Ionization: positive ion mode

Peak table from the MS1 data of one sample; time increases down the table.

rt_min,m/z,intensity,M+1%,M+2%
0.14,145.929,2.8e1,-,-
0.18,117.936,2.1e1,-,-
0.25,186.955,2.9e1,-,-
0.35,145.933,2.8e1,-,-
0.36,158.961,6.8e1,-,-
0.36,143.956,1.9e1,-,-
0.46,186.955,3.2e1,-,-
0.47,117.933,2.2e1,-,-
0.50,142.957,1.6e1,-,-
0.61,143.956,2.4e1,-,-
0.64,186.956,2.8e1,-,-
0.66,158.959,6.7e1,-,-
0.69,129.134,2.5e1,-,-
0.69,146.164,7.9e1,-,-
0.70,873.786,3.3e1,-,-
0.71,557.843,8.3e1,-,-
0.71,611.868,7.9e1,-,-
0.71,244.865,7.5e1,-,-
0.71,481.845,7.0e1,-,-
0.71,496.897,7.0e1,-,-
0.71,556.852,6.5e1,-,-
0.71,446.823,5.0e1,-,-
0.71,100.023,4.3e1,-,-
0.71,297.937,4.3e1,-,-
0.71,871.796,4.0e1,-,-
0.71,683.800,3.7e1,-,-
0.71,898.774,2.9e1,-,-
0.71,927.777,2.7e1,93,-
0.71,769.823,1.8e1,-,-
0.71,926.804,1.8e1,-,-
0.71,1041.745,1.7e1,-,-
0.72,441.871,8.3e1,-,-
0.72,528.878,8.2e1,-,-
0.72,450.892,8.1e1,-,-
0.72,269.944,8.0e1,-,-
0.72,452.896,7.7e1,-,-
0.72,445.823,6.3e1,-,-
0.72,300.900,6.1e1,-,-
0.72,754.843,5.7e1,-,-
0.72,110.313,5.4e1,-,-
0.72,784.801,4.5e1,-,-
0.72,298.932,4.3e1,-,-
0.72,115.988,3.7e1,-,-
0.72,129.019,3.5e1,-,-
0.72,330.842,3.0e1,-,-
0.72,152.034,2.9e1,-,-
0.72,110.260,2.7e1,-,-
0.72,606.853,2.1e1,-,-
0.72,145.942,2.1e1,-,-
0.72,151.949,1.9e1,-,-
0.72,955.786,1.6e1,-,-
0.72,666.770,1.4e1,-,-
0.72,842.275,1.4e1,-,-
0.73,215.913,7.4e1,-,-
0.73,443.868,7.0e1,-,-
0.73,869.814,5.2e1,-,-
0.73,482.848,4.8e1,-,-
0.73,752.838,4.1e1,-,-
0.73,110.677,3.9e1,-,-
0.73,841.812,3.4e1,-,-
0.73,680.825,3.1e1,-,-
0.73,567.841,2.9e1,-,-
0.73,826.779,2.0e1,-,-
0.74,329.898,1.9e1,-,-
0.74,354.921,2.2e1,-,-
0.80,1134.362,7.5e1,-,-
0.80,1232.322,4.6e1,-,-
0.85,120.064,7.2e1,-,-
0.85,305.129,8.4e1,-,-
0.85,446.747,7.2e1,-,-
0.85,222.980,6.6e1,-,-
0.85,448.746,3.6e1,-,-
0.87,252.968,7.0e1,-,-
0.88,277.027,3.1e1,-,-
0.89,513.114,3.6e1,-,-
0.92,1227.350,5.2e1,-,-
0.93,361.130,8.3e1,-,-
0.93,677.165,8.2e1,-,-
0.93,441.095,7.9e1,-,-
0.93,1032.278,7.9e1,-,-
0.93,326.111,7.6e1,-,-
0.93,364.058,6.6e1,-,-
0.93,1006.294,5.9e1,-,-
0.93,337.080,5.3e1,-,-
0.93,115.038,3.9e1,-,-
0.94,219.098,7.1e1,-,-
0.94,448.163,6.3e1,-,-
0.94,1751.518,6.1e1,-,-
0.94,451.043,5.9e1,-,-
0.94,696.203,5.8e1,-,-
0.94,381.537,5.6e1,-,-
0.94,739.155,4.9e1,-,-
0.95,381.641,7.1e1,-,-
0.95,673.163,6.6e1,-,-
0.95,738.137,6.3e1,-,-
0.95,383.677,3.7e1,-,-
0.95,614.153,3.5e1,-,-
0.96,264.017,8.1e1,-,-
0.96,799.108,7.4e1,-,-
0.96,1139.224,7.4e1,-,-
0.96,134.044,7.1e1,-,-
0.96,354.100,3.3e1,-,-
0.96,1582.260,2.8e1,-,-
0.96,836.110,2.6e1,-,-
0.96,455.012,6.4e1,-,-
0.96,1202.206,4.2e1,-,-
0.96,843.138,3.9e1,-,-
0.97,603.022,5.2e1,-,-
0.97,553.043,3.6e1,-,-
0.97,106.047,1.9e1,-,-
0.98,280.944,8.2e1,-,-
0.98,995.039,3.4e1,-,-
0.98,457.012,2.9e1,-,-
1.00,565.047,4.0e1,-,-
1.00,210.934,3.7e1,-,-
1.00,134.040,3.4e1,-,-
1.01,897.048,5.1e1,46,-
1.01,279.031,4.0e1,-,-
1.01,462.183,2.0e1,-,-
1.01,509.014,1.9e1,-,-
1.02,1201.204,5.7e1,-,-
1.02,499.107,3.9e1,-,-
1.02,724.196,3.9e1,-,-
1.02,501.024,2.9e1,-,-
1.02,171.015,1.9e1,-,-
1.03,805.166,4.7e1,-,-
1.03,874.058,3.3e1,-,-
1.03,576.095,2.1e1,-,-
1.04,1065.280,2.3e1,-,-
1.05,1202.191,1.6e1,-,-
1.06,275.991,3.2e1,-,-
1.06,145.049,2.5e1,-,-
1.07,739.143,3.2e1,-,-
1.07,174.888,2.5e1,-,-
1.07,494.001,1.9e1,-,-
1.07,433.014,1.6e1,-,-
1.08,147.074,6.6e1,-,-
1.08,118.080,3.3e1,-,-
1.09,230.993,4.0e1,-,-
1.09,499.115,3.1e1,-,-
1.10,210.940,2.1e1,-,-
1.12,495.009,3.9e1,-,-
1.12,141.952,1.5e1,-,-
1.14,264.017,4.2e1,-,-
1.14,530.039,1.5e1,-,-
1.15,105.110,1.7e1,-,-
1.16,396.032,3.6e1,-,-
1.16,495.000,2.8e1,-,-
1.17,322.961,1.9e1,-,-
1.18,127.038,2.5e1,-,-
1.18,133.055,4.8e1,-,-
1.19,489.177,2.2e1,-,-
1.19,115.038,2.0e1,-,-
1.19,102.055,1.7e1,-,-
1.20,230.986,6.7e1,-,-
1.20,275.993,3.2e1,-,-
1.21,589.061,3.9e1,-,-
1.21,544.076,3.7e1,-,-
1.21,189.033,2.9e1,-,-
1.21,120.062,1.4e1,-,-
1.22,143.029,1.8e1,-,-
1.23,325.037,6.6e1,-,-
1.23,362.995,5.4e1,-,-
1.23,127.033,3.0e1,-,-
1.23,215.010,2.6e1,-,-
1.23,391.980,1.5e1,-,-
1.25,588.055,2.6e1,-,-
1.25,102.052,2.0e1,-,-
1.26,517.005,3.5e1,-,-
1.26,544.058,3.0e1,-,-
1.26,452.990,2.1e1,-,-
1.27,275.983,2.6e1,-,-
1.27,127.039,2.5e1,-,-
1.27,111.006,2.3e1,-,-
1.27,397.029,2.1e1,-,-
1.27,141.959,2.1e1,-,-
1.29,134.039,2.0e1,-,-
1.29,150.059,1.6e1,-,-
1.29,277.099,7.9e1,-,-
1.29,127.036,3.3e1,-,-
1.30,514.115,7.9e1,-,-
1.30,174.074,2.5e1,-,-
1.30,426.004,1.8e1,-,-
1.32,460.199,7.1e1,-,-
1.32,152.055,4.8e1,-,-
1.33,130.084,8.2e1,-,-
1.33,308.087,5.6e1,-,-
1.33,189.031,3.9e1,-,-
1.33,486.103,3.2e1,-,-
1.33,101.020,2.7e1,-,-
1.33,549.020,1.4e1,-,-
1.34,136.060,8.4e1,-,-
1.34,146.090,7.6e1,-,-
1.34,386.023,5.5e1,-,-
1.34,157.011,5.3e1,-,-
1.34,261.052,3.7e1,-,-
1.34,189.036,3.5e1,-,-
1.34,278.034,3.1e1,-,-
1.34,139.002,6.0e1,-,-
1.34,124.037,5.1e1,-,-
